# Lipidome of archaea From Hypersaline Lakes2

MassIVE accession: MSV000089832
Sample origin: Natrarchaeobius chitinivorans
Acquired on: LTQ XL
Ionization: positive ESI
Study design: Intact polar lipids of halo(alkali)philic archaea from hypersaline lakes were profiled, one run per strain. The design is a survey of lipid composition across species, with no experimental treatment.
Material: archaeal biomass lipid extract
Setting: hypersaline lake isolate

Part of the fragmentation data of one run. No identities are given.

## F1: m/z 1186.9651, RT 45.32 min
++++ 50-100%: m/z 1167.808
+++ 15-50%: m/z 1168.810; 1169.858
++ 4-15%: m/z 357.355; 441.170; 529.391; 617.438; 1167.166
+ 0-4%: m/z 265.269; 309.377; 313.387; 353.290; 485.316; 943.702; 1170.853

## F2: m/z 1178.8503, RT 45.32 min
++++ 50-100%: m/z 1104.465
+++ 15-50%: m/z 1160.956
++ 4-15%: m/z 923.830; 967.697; 1055.643; 1068.518; 1086.579; 1105.279; 1106.315; 1113.041; 1114.938; 1148.166; 1150.695; 1153.646; 1157.103; 1158.000; 1159.938; 1175.749; 1176.737
+ 0-4%: m/z 901.837; 1037.338; 1170.348

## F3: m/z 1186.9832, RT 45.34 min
++++ 50-100%: m/z 1167.827
+++ 15-50%: m/z 1168.837; 1169.833
++ 4-15%: m/z 265.312; 397.279
+ 0-4%: m/z 357.316; 529.342; 573.434; 749.552; 1170.834; 1184.050

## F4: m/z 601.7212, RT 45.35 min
++++ 50-100%: m/z 592.968; 593.671
+++ 15-50%: m/z 481.094
++ 4-15%: m/z 251.838; 273.854; 341.948; 364.076; 406.393; 549.211; 583.270; 584.624
+ 0-4%: m/z 357.257; 385.696; 482.118; 591.251

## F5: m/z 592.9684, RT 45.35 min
++++ 50-100%: m/z 480.954
+++ 15-50%: m/z 221.243; 251.778; 342.013; 363.772; 472.456; 549.183
++ 4-15%: m/z 177.182; 265.275; 273.796; 309.313; 319.801; 353.129; 357.302; 385.815; 397.281; 407.813; 458.953; 482.036; 564.527; 570.906; 571.764

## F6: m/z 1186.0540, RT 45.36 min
++++ 50-100%: m/z 1167.719; 1168.786
+++ 15-50%: m/z 1167.087
++ 4-15%: m/z 265.210; 309.336; 313.306; 353.280; 357.325; 406.451; 441.401; 661.503; 1117.133; 1166.145; 1169.773; 1184.123
+ 0-4%: m/z 529.454; 705.444; 943.626; 1079.771; 1147.947; 1148.984; 1182.925

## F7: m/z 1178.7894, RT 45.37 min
++++ 50-100%: m/z 1104.360
+++ 15-50%: m/z 967.791; 1026.618; 1105.060; 1113.146; 1175.983
++ 4-15%: m/z 855.412; 901.608; 923.546; 965.825; 1043.963; 1110.995; 1112.207; 1129.550; 1130.379; 1143.159; 1157.942; 1158.799; 1161.147; 1162.286; 1163.817; 1168.460

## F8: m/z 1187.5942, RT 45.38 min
++++ 50-100%: m/z 1167.750; 1168.869
+++ 15-50%: m/z 1169.886
++ 4-15%: m/z 617.501; 1104.777; 1112.355; 1184.912
+ 0-4%: m/z 265.284; 309.160; 357.215; 406.464; 441.407; 705.508; 931.774; 943.432; 1105.791; 1123.570

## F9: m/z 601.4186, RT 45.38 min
++++ 50-100%: m/z 592.922
+++ 15-50%: m/z 406.397; 481.096; 593.661
++ 4-15%: m/z 251.865; 295.832; 342.017; 363.972; 385.895; 481.930; 549.066; 571.196; 583.399; 584.340
+ 0-4%: m/z 133.166; 177.191; 265.246; 313.338; 357.275; 408.441

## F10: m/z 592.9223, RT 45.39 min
++++ 50-100%: m/z 481.057
+++ 15-50%: m/z 221.237; 229.769; 295.805; 319.824; 341.845; 363.814; 472.285; 549.233; 570.906
++ 4-15%: m/z 133.152; 177.142; 243.178; 251.843; 265.197; 357.304; 385.935; 436.803; 450.551; 458.883; 527.168; 571.724

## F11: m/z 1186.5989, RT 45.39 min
++++ 50-100%: m/z 1167.778; 1168.850
+++ 15-50%: m/z 1169.946
++ 4-15%: m/z 309.381; 313.329; 353.389; 357.273; 1166.845; 1184.744
+ 0-4%: m/z 931.894; 943.559; 1165.561; 1183.881

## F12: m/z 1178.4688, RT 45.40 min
++++ 50-100%: m/z 1104.083; 1112.726; 1157.922
+++ 15-50%: m/z 629.493; 877.995; 966.144; 967.825; 1048.668; 1057.914; 1073.788; 1099.698; 1104.858; 1113.394; 1116.322; 1121.111; 1140.213; 1141.265; 1142.035; 1159.945; 1160.610; 1161.493; 1164.187

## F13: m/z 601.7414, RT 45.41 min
++++ 50-100%: m/z 592.982
+++ 15-50%: m/z 481.053; 593.658
++ 4-15%: m/z 273.821; 385.982; 406.363; 407.403; 571.285; 583.646; 591.145
+ 0-4%: m/z 295.844; 313.220; 363.768; 585.354

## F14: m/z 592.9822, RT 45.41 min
++++ 50-100%: m/z 481.023
+++ 15-50%: m/z 177.113; 221.137; 273.711; 319.902; 341.873; 357.278; 548.893
++ 4-15%: m/z 133.152; 207.803; 243.133; 267.284; 309.286; 313.211; 363.731; 385.825; 458.897; 472.225; 472.995; 549.542; 570.992; 582.816

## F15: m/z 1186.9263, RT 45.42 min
++++ 50-100%: m/z 1167.800; 1168.812
+++ 15-50%: m/z 1167.141
++ 4-15%: m/z 313.368; 406.405; 1169.810; 1183.994
+ 0-4%: m/z 265.217; 309.275; 357.326; 397.387; 441.210; 485.389; 573.370; 1112.538; 1170.955

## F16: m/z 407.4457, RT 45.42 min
++++ 50-100%: m/z 360.333
+++ 15-50%: m/z 361.384

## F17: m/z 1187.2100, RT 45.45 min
++++ 50-100%: m/z 1167.830; 1168.788
+++ 15-50%: m/z 1169.931
++ 4-15%: m/z 313.354; 397.292; 1112.402; 1184.035
+ 0-4%: m/z 357.379; 485.456; 529.295; 1079.865; 1170.688

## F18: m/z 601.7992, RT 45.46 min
++++ 50-100%: m/z 593.142
+++ 15-50%: m/z 481.056
++ 4-15%: m/z 364.018; 406.399; 584.769; 591.026; 591.945; 594.116
+ 0-4%: m/z 342.012; 549.271; 582.876; 583.666

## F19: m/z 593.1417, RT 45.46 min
++++ 50-100%: m/z 481.043
+++ 15-50%: m/z 251.832; 341.944; 548.846
++ 4-15%: m/z 133.160; 177.133; 221.209; 243.173; 265.221; 273.829; 295.909; 309.264; 313.288; 319.865; 357.374; 363.716; 385.993; 407.842; 458.908; 472.218; 549.653; 570.964

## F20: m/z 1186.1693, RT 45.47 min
++++ 50-100%: m/z 1167.645
+++ 15-50%: m/z 1168.797; 1169.866
++ 4-15%: m/z 309.359; 357.366; 406.428; 441.253; 529.320; 573.508; 1112.461; 1164.939; 1165.835; 1183.067; 1184.167
+ 0-4%: m/z 265.193; 313.287; 353.278; 577.342; 931.930; 974.694; 1068.477; 1147.334

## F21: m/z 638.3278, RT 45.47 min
++++ 50-100%: m/z 629.233
+++ 15-50%: m/z 503.131
++ 4-15%: m/z 378.012; 400.009; 585.252; 607.066; 620.823; 630.153
+ 0-4%: m/z 251.803; 295.698; 421.905; 504.103

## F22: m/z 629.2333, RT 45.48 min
++++ 50-100%: m/z 503.037
+++ 15-50%: m/z 251.744; 355.860; 377.874; 399.750; 585.163; 607.209
++ 4-15%: m/z 133.103; 177.222; 229.753; 265.206; 273.948; 309.265; 326.277; 333.938; 341.359; 385.284; 400.427; 494.272; 495.102; 504.146; 608.424

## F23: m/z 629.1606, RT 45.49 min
++++ 50-100%: m/z 503.078
+++ 15-50%: m/z 221.122; 251.731; 273.778; 341.324; 355.884; 377.824; 399.835; 584.973; 607.130
++ 4-15%: m/z 177.136; 265.307; 295.766; 309.218; 333.925; 353.360; 385.358; 458.879; 494.349; 576.171; 605.586; 608.372

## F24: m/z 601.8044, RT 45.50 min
++++ 50-100%: m/z 592.864; 593.666
+++ 15-50%: m/z 406.398; 480.817
++ 4-15%: m/z 251.846; 273.854; 364.039; 481.575; 571.266; 582.853; 583.633; 584.444; 591.112
+ 0-4%: m/z 229.784; 235.179; 313.274; 386.155; 549.149

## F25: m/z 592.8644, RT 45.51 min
++++ 50-100%: m/z 480.980
+++ 15-50%: m/z 229.796; 251.729; 273.748; 342.002; 363.679; 549.094; 571.252
++ 4-15%: m/z 133.101; 177.140; 221.235; 309.294; 317.974; 319.883; 357.241; 385.880; 427.698; 458.929; 472.288; 481.972; 564.456; 582.457

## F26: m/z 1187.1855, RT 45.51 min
++++ 50-100%: m/z 1167.734
+++ 15-50%: m/z 1168.782; 1169.813
++ 4-15%: m/z 353.341; 406.449; 485.257; 943.612; 1104.562; 1112.485; 1184.129
+ 0-4%: m/z 309.236; 529.398; 661.440; 1149.429; 1151.722

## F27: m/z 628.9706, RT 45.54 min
++++ 50-100%: m/z 502.949
+++ 15-50%: m/z 221.151; 295.840; 355.776; 377.746; 494.432; 585.201; 607.211
++ 4-15%: m/z 252.288; 273.859; 309.329; 317.655; 333.796; 341.365; 353.305; 385.377; 386.341; 397.202; 399.784; 504.136; 605.542; 608.283

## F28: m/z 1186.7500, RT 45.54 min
++++ 50-100%: m/z 1167.621
+++ 15-50%: m/z 1168.854
++ 4-15%: m/z 406.470; 661.365; 1148.528; 1169.711; 1170.452; 1184.088; 1185.053
+ 0-4%: m/z 397.395; 407.401; 441.473; 529.532; 574.479; 705.483; 749.553; 971.733; 973.875; 1079.792; 1104.232; 1123.544; 1176.511

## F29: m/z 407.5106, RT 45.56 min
++++ 50-100%: m/z 361.434
++ 4-15%: m/z 362.390; 389.305
+ 0-4%: m/z 390.257

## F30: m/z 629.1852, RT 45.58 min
++++ 50-100%: m/z 503.123
+++ 15-50%: m/z 221.201; 355.722; 377.818; 607.125
++ 4-15%: m/z 133.060; 207.802; 229.839; 250.883; 251.721; 265.256; 273.839; 317.904; 333.858; 341.306; 385.217; 399.737; 443.805; 494.506; 503.990; 585.104; 608.386

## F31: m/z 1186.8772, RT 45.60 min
++++ 50-100%: m/z 1167.640
+++ 15-50%: m/z 1168.804; 1169.796
++ 4-15%: m/z 313.299; 357.231; 406.374; 637.421; 749.697; 859.754; 931.843; 1021.540; 1035.853; 1094.653; 1112.536; 1134.951; 1165.884; 1176.390; 1184.375
+ 0-4%: m/z 309.275; 945.839; 1104.110; 1170.956

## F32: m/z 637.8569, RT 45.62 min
++++ 50-100%: m/z 629.209
+++ 15-50%: m/z 503.096
++ 4-15%: m/z 251.816; 378.010; 400.058; 504.075; 585.273; 607.196; 620.715; 630.170
+ 0-4%: m/z 221.170; 229.790; 273.722; 341.228; 355.718; 385.219; 421.992

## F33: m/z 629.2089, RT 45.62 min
++++ 50-100%: m/z 502.988
+++ 15-50%: m/z 177.206; 221.137; 333.846; 341.389; 355.821; 377.780; 585.130
++ 4-15%: m/z 133.146; 199.194; 243.074; 265.138; 274.330; 309.260; 353.329; 378.387; 399.856; 471.960; 494.550; 504.206; 606.828; 607.860

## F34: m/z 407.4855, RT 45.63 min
++++ 50-100%: m/z 360.374
+++ 15-50%: m/z 361.367
++ 4-15%: m/z 362.435

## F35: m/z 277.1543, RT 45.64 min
++++ 50-100%: m/z 217.084
+++ 15-50%: m/z 258.908
++ 4-15%: m/z 199.136
+ 0-4%: m/z 218.160

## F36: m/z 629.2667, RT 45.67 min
++++ 50-100%: m/z 502.997
+++ 15-50%: m/z 133.174; 221.176; 229.812; 251.719; 273.719; 295.822; 355.901; 377.915; 385.257; 494.451; 503.829; 606.978
++ 4-15%: m/z 177.139; 243.175; 265.179; 309.305; 333.761; 341.150; 481.181; 584.963; 585.736

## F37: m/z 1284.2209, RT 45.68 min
++++ 50-100%: m/z 1281.983
+++ 15-50%: m/z 1027.618; 1095.611; 1209.708; 1240.344; 1253.431; 1260.443; 1264.893; 1266.027; 1267.925
++ 4-15%: m/z 383.696; 594.576; 621.595; 689.514; 779.917; 893.547; 1004.608; 1048.183; 1185.789; 1228.864; 1244.997; 1264.131

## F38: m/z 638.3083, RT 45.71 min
++++ 50-100%: m/z 629.144
+++ 15-50%: m/z 503.054
++ 4-15%: m/z 504.080; 628.097; 630.166
+ 0-4%: m/z 221.195; 377.759; 385.283; 399.940; 585.318; 620.730

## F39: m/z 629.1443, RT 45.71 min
++++ 50-100%: m/z 503.010
+++ 15-50%: m/z 229.844; 273.707; 356.000; 377.757; 585.135; 607.024
++ 4-15%: m/z 133.176; 177.181; 199.199; 221.205; 265.150; 295.891; 309.228; 333.705; 341.243; 353.363; 385.308; 399.677; 494.223; 508.464; 608.431

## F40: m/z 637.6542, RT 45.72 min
++++ 50-100%: m/z 629.273
+++ 15-50%: m/z 503.124; 628.666
++ 4-15%: m/z 177.105; 221.233; 251.869; 265.137; 295.709; 341.341; 355.853; 378.029; 385.350; 400.039; 421.773; 443.940; 504.040; 584.814; 585.733; 607.171; 608.318; 620.712; 630.238

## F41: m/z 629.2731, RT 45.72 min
++++ 50-100%: m/z 502.803
+++ 15-50%: m/z 229.773; 355.863; 377.972; 399.680; 494.356; 503.548; 585.142; 607.052
++ 4-15%: m/z 177.063; 199.136; 265.191; 295.756; 309.257; 333.788; 341.342; 361.847; 385.344; 421.652; 472.945; 575.140; 596.642

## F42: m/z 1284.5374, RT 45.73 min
++++ 50-100%: m/z 1281.991
+++ 15-50%: m/z 1040.343; 1205.397; 1248.674; 1265.099
++ 4-15%: m/z 523.733; 578.529; 587.820; 700.451; 770.428; 888.781; 898.865; 987.900; 1152.630; 1194.025; 1209.347; 1210.053; 1240.068; 1262.703; 1265.947; 1273.735; 1282.700

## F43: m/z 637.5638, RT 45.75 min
++++ 50-100%: m/z 629.189
+++ 15-50%: m/z 503.015
++ 4-15%: m/z 221.214; 229.822; 251.751; 273.827; 295.797; 317.751; 355.936; 377.966; 385.232; 399.981; 421.887; 504.060; 584.953; 585.668; 606.890; 620.600; 628.212; 630.036
+ 0-4%: m/z 265.202; 341.387

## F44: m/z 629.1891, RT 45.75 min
++++ 50-100%: m/z 503.048
+++ 15-50%: m/z 221.237; 251.847; 355.808; 377.764; 606.757
++ 4-15%: m/z 133.122; 199.219; 243.195; 265.241; 273.694; 295.676; 309.315; 317.786; 334.001; 383.887; 385.283; 399.810; 494.328; 585.253; 607.547; 608.539

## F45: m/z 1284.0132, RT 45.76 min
++++ 50-100%: m/z 1282.101
+++ 15-50%: m/z 1133.904; 1254.721; 1263.776; 1264.833; 1266.780
++ 4-15%: m/z 353.257; 655.422; 756.015; 985.314; 1007.724; 1010.495; 1071.609; 1098.522; 1110.368; 1152.699; 1169.326; 1216.935; 1241.833; 1249.354; 1257.242; 1265.586

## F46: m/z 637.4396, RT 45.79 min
++++ 50-100%: m/z 629.272
+++ 15-50%: m/z 503.147; 628.177
++ 4-15%: m/z 177.175; 221.252; 229.838; 251.900; 273.725; 333.874; 341.376; 355.813; 378.024; 385.443; 399.938; 421.821; 504.127; 576.052; 585.219; 607.148; 620.211; 621.115
+ 0-4%: m/z 494.123

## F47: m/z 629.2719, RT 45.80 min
++++ 50-100%: m/z 502.852
+++ 15-50%: m/z 221.203; 229.959; 251.732; 273.706; 295.788; 356.126; 377.749; 385.181; 494.558; 503.464; 585.152; 607.262
++ 4-15%: m/z 133.138; 265.148; 309.378; 333.749; 341.257; 353.155; 354.714; 399.800; 608.482

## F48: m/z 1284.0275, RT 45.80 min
++++ 50-100%: m/z 1153.042; 1176.917; 1225.015; 1282.104
+++ 15-50%: m/z 406.342; 607.713; 909.631; 946.810; 1035.313; 1041.129; 1089.154; 1185.692; 1190.068; 1198.240; 1211.870; 1241.913; 1245.727; 1249.330; 1264.500; 1266.198; 1276.696; 1284.044

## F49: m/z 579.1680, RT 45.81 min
++++ 50-100%: m/z 481.049
+++ 15-50%: m/z 221.244; 251.725; 305.777; 327.750; 349.933; 472.255; 472.932
++ 4-15%: m/z 133.143; 177.096; 265.205; 295.787; 329.365; 353.391; 371.768; 393.921; 436.769; 459.018; 482.063; 534.816; 556.867; 557.621

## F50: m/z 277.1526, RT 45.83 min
++++ 50-100%: m/z 217.125
+++ 15-50%: m/z 259.272
++ 4-15%: m/z 199.075
+ 0-4%: m/z 233.135

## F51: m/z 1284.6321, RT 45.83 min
++++ 50-100%: m/z 1209.185; 1209.962
+++ 15-50%: m/z 1217.635; 1240.255; 1246.812; 1248.456; 1259.272; 1282.061; 1283.105
++ 4-15%: m/z 460.393; 520.167; 901.262; 1011.768; 1111.209; 1170.820; 1211.210; 1220.469; 1242.240; 1249.912; 1251.297; 1264.447; 1265.542

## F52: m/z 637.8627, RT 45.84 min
++++ 50-100%: m/z 629.214
+++ 15-50%: m/z 503.120; 628.171
++ 4-15%: m/z 221.237; 251.853; 273.847; 317.897; 356.005; 377.994; 385.385; 399.760; 504.013; 585.654; 606.945; 620.703; 630.163
+ 0-4%: m/z 177.093; 295.685; 421.940; 494.287; 585.014

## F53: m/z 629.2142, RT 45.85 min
++++ 50-100%: m/z 502.916
+++ 15-50%: m/z 177.179; 221.127; 273.759; 355.926; 377.836; 494.208; 503.531; 585.205; 607.263
++ 4-15%: m/z 133.135; 229.734; 265.260; 295.743; 309.179; 317.663; 333.866; 341.381; 399.799; 421.768; 584.405; 608.439

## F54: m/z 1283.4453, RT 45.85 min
++++ 50-100%: m/z 1281.182
+++ 15-50%: m/z 1261.154; 1261.819; 1266.064
++ 4-15%: m/z 558.290; 1069.569; 1070.355; 1077.805; 1093.917; 1122.983; 1166.422; 1172.087; 1207.410; 1211.330; 1230.057; 1232.334; 1251.092; 1259.645; 1263.385; 1264.495; 1267.917; 1276.025

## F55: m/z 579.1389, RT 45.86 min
++++ 50-100%: m/z 481.073
+++ 15-50%: m/z 221.256; 251.818; 327.937; 349.940; 371.709
++ 4-15%: m/z 265.271; 274.338; 295.744; 305.948; 309.309; 317.676; 329.206; 353.203; 482.018; 535.157; 557.082; 557.748; 564.446
+ 0-4%: m/z 361.862; 526.177

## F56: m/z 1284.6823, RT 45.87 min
++++ 50-100%: m/z 1209.609
++ 4-15%: m/z 1147.267; 1206.385; 1224.006; 1250.753; 1252.094; 1253.589; 1265.059; 1266.211; 1281.599; 1282.301; 1282.929
+ 0-4%: m/z 736.638; 913.986; 1086.793; 1210.917; 1222.691; 1248.756; 1256.876; 1266.815

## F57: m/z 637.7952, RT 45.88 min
++++ 50-100%: m/z 628.225; 629.237
+++ 15-50%: m/z 503.175
++ 4-15%: m/z 177.228; 221.228; 251.807; 273.806; 295.813; 341.302; 355.962; 378.041; 385.348; 399.737; 422.008; 504.108; 585.282; 607.002; 620.742; 630.225
+ 0-4%: m/z 317.912; 494.574; 607.843

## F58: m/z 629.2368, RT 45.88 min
++++ 50-100%: m/z 503.042
+++ 15-50%: m/z 251.840; 355.931; 377.980; 494.363; 606.862
++ 4-15%: m/z 177.193; 221.252; 243.181; 265.222; 274.311; 309.216; 317.916; 333.704; 353.329; 377.086; 399.848; 481.000; 495.139; 584.000; 584.930; 608.001

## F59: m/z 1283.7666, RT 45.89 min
++++ 50-100%: m/z 1280.894; 1281.901
+++ 15-50%: m/z 1027.521; 1097.963; 1212.896; 1215.835; 1255.759; 1263.665; 1265.520; 1267.779
++ 4-15%: m/z 497.766; 612.657; 695.708; 900.223; 1035.574; 1163.753; 1171.878; 1190.284; 1209.256; 1220.115; 1249.951; 1264.715

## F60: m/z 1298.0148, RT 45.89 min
++++ 50-100%: m/z 1289.307; 1290.202
++ 4-15%: m/z 1288.573; 1291.192
+ 0-4%: m/z 1229.616; 1231.550

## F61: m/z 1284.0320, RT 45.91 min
++++ 50-100%: m/z 1144.586; 1281.668
+++ 15-50%: m/z 432.486; 732.736; 1003.500; 1009.711; 1089.100; 1177.203; 1198.369; 1255.072; 1264.832; 1266.177; 1266.778; 1274.617; 1282.300
++ 4-15%: m/z 899.101; 1011.996; 1178.108; 1208.041; 1215.872; 1224.767; 1247.588

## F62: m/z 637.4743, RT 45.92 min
++++ 50-100%: m/z 628.203; 629.021
+++ 15-50%: m/z 502.895; 503.659; 629.635
++ 4-15%: m/z 177.082; 221.151; 229.915; 265.288; 273.819; 317.851; 355.952; 377.719; 385.289; 399.749; 421.868; 494.153; 584.937; 607.233; 608.422; 619.182; 620.229

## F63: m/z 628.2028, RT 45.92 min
++++ 50-100%: m/z 503.081
+++ 15-50%: m/z 177.203; 376.962; 494.538; 584.204
++ 4-15%: m/z 133.158; 207.755; 265.262; 273.825; 309.187; 317.811; 355.774; 377.914; 383.369; 385.357; 398.834; 422.098; 504.035; 585.366; 605.907; 607.045; 608.615
